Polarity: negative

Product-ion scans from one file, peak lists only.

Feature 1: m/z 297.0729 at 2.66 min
**major, over 50%** 297.073
**moderate, 15 to 50%** 292.083

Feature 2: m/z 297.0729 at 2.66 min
**major, over 50%** 61.988
**minor, up to 15%** 202.079

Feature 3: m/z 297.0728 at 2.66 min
**major, over 50%** 61.988

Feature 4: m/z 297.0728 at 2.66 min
**major, over 50%** 61.988

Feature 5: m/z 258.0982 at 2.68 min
**major, over 50%** 258.098
**moderate, 15 to 50%** 254.103

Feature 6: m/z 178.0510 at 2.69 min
**major, over 50%** 178.051

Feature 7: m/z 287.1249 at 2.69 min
**major, over 50%** 287.125

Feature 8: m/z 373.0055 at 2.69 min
**major, over 50%** 179.056,373.006
**moderate, 15 to 50%** 178.051
**minor, up to 15%** 180.059,180.067,181.051,181.061

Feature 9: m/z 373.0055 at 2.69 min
**major, over 50%** 373.006
**moderate, 15 to 50%** 354.995
**minor, up to 15%** 248.015,251.002,327.001

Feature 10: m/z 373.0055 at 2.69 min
**major, over 50%** 373.006
**moderate, 15 to 50%** 328.997,354.995

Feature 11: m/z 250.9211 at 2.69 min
**major, over 50%** 250.921

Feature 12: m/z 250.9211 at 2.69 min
**major, over 50%** 126.905,250.921
**moderate, 15 to 50%** 206.931

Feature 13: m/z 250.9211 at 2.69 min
**major, over 50%** 126.905,250.921
**moderate, 15 to 50%** 206.931

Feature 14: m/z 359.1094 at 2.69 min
**major, over 50%** 359.109

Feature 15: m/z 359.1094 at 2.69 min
**major, over 50%** 359.109
**moderate, 15 to 50%** 241.083,271.094
**minor, up to 15%** 197.093,202.079

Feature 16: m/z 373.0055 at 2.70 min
**major, over 50%** 373.006
**moderate, 15 to 50%** 354.995
**minor, up to 15%** 202.079,248.015,251.002,327.001,328.997

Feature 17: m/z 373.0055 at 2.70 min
**major, over 50%** 373.006
**moderate, 15 to 50%** 354.995
**minor, up to 15%** 202.079,248.015,251.002,327.000

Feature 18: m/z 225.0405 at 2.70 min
**major, over 50%** 225.040

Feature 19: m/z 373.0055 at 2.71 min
**major, over 50%** 373.006
**moderate, 15 to 50%** 354.995
**minor, up to 15%** 251.002,327.000

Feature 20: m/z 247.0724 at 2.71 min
**major, over 50%** 247.072

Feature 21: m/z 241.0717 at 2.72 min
**major, over 50%** 241.072

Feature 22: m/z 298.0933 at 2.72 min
**major, over 50%** 298.093

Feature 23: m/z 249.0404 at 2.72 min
**major, over 50%** 249.040

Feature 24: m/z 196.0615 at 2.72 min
**major, over 50%** 196.062

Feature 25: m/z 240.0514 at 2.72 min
**major, over 50%** 240.051
**minor, up to 15%** 239.056

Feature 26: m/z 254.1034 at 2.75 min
**major, over 50%** 254.103

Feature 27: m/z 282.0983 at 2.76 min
**major, over 50%** 122.061,148.077,282.100

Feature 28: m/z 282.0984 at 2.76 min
**major, over 50%** 122.061,148.077,282.102
**moderate, 15 to 50%** 166.088

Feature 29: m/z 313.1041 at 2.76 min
**major, over 50%** 309.109
**moderate, 15 to 50%** 313.104
**minor, up to 15%** 310.113

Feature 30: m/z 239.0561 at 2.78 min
**major, over 50%** 239.056

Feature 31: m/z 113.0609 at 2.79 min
**major, over 50%** 113.061

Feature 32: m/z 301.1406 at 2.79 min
**major, over 50%** 301.140

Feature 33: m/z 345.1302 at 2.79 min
**major, over 50%** 345.129

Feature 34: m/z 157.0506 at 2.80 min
**major, over 50%** 157.051

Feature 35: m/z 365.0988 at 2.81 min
**major, over 50%** 365.099

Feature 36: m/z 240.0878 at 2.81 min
**major, over 50%** 240.088

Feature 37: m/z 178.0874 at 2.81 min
**major, over 50%** 178.087

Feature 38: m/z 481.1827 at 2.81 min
**major, over 50%** 481.183

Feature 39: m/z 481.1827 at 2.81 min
**major, over 50%** 240.088
**moderate, 15 to 50%** 163.064,178.087,202.079

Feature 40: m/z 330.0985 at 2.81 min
**major, over 50%** 330.098

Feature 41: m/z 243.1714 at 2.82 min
**major, over 50%** 243.171

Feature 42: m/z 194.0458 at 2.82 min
**major, over 50%** 190.051,194.046

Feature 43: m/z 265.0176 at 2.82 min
**major, over 50%** 265.018
**moderate, 15 to 50%** 194.046

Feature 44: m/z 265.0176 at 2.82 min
**major, over 50%** 265.018
**minor, up to 15%** 235.061

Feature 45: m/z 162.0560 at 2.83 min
**major, over 50%** 162.056

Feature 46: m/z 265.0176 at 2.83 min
**major, over 50%** 265.018
**minor, up to 15%** 265.079

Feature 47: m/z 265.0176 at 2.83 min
**major, over 50%** 265.018
**minor, up to 15%** 202.079

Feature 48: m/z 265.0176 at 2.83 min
**major, over 50%** 265.018
**minor, up to 15%** 235.061

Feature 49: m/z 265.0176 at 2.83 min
**major, over 50%** 265.018
**minor, up to 15%** 265.076

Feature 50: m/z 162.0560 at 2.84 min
**major, over 50%** 162.056
**minor, up to 15%** 46.996,147.033

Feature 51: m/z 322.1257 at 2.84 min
**major, over 50%** 322.126

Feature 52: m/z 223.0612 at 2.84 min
**major, over 50%** 223.061

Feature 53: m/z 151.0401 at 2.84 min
**major, over 50%** 107.050
**moderate, 15 to 50%** 151.040

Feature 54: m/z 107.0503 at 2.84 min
**major, over 50%** 107.050
**minor, up to 15%** 107.013

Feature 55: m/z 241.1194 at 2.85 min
**major, over 50%** 241.119
**moderate, 15 to 50%** 197.129

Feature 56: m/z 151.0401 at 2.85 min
**major, over 50%** 107.050
**moderate, 15 to 50%** 151.040

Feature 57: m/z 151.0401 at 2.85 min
**major, over 50%** 151.040
**minor, up to 15%** 149.046

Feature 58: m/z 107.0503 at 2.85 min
**major, over 50%** 107.050
**minor, up to 15%** 107.013

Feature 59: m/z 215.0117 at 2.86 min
**major, over 50%** 215.012

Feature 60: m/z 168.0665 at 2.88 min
**major, over 50%** 164.072,168.067

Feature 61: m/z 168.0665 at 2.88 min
**major, over 50%** 124.040,168.067

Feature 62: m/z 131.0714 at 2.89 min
**major, over 50%** 131.071
**moderate, 15 to 50%** 85.066

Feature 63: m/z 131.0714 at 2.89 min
**major, over 50%** 131.071

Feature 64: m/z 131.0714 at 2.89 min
**major, over 50%** 131.072
**moderate, 15 to 50%** 85.066

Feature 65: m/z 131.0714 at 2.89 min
**major, over 50%** 131.072
**moderate, 15 to 50%** 85.066

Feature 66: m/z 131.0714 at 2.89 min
**major, over 50%** 131.072
**moderate, 15 to 50%** 85.066

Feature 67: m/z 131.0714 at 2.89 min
**major, over 50%** 131.071
**moderate, 15 to 50%** 85.066

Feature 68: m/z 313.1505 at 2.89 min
**major, over 50%** 131.071

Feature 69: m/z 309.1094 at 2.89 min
**major, over 50%** 309.109

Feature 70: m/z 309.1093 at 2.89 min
**major, over 50%** 309.109
**moderate, 15 to 50%** 265.120

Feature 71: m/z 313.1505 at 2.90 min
**major, over 50%** 131.072
**minor, up to 15%** 202.079

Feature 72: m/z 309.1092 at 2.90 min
**major, over 50%** 265.120,309.109

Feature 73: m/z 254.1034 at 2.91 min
**major, over 50%** 254.103

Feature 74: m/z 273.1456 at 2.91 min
**major, over 50%** 273.146

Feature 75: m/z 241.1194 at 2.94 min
**major, over 50%** 241.119

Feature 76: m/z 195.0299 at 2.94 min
**major, over 50%** 195.030

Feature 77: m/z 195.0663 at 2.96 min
**major, over 50%** 195.066

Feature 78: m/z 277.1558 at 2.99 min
**major, over 50%** 277.156

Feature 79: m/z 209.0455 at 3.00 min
**major, over 50%** 209.046
**minor, up to 15%** 207.051

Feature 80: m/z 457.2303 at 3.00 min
**major, over 50%** 457.230

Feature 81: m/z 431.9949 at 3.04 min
**major, over 50%** 126.905,369.995
**moderate, 15 to 50%** 329.963
**minor, up to 15%** 431.996

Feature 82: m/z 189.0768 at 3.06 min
**major, over 50%** 189.077
**moderate, 15 to 50%** 129.056

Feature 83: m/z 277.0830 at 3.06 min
**major, over 50%** 277.083

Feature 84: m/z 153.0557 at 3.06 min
**major, over 50%** 153.056
**minor, up to 15%** 151.061

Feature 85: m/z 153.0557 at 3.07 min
**major, over 50%** 109.066,153.056

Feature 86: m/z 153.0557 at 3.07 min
**major, over 50%** 109.066,153.056

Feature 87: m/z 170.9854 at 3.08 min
**major, over 50%** 170.985

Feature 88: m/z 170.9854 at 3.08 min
**major, over 50%** 126.996,170.986

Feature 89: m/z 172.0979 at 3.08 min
**major, over 50%** 130.087,172.098

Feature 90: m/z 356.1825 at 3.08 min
**major, over 50%** 356.182

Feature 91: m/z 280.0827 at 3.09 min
**major, over 50%** 218.082
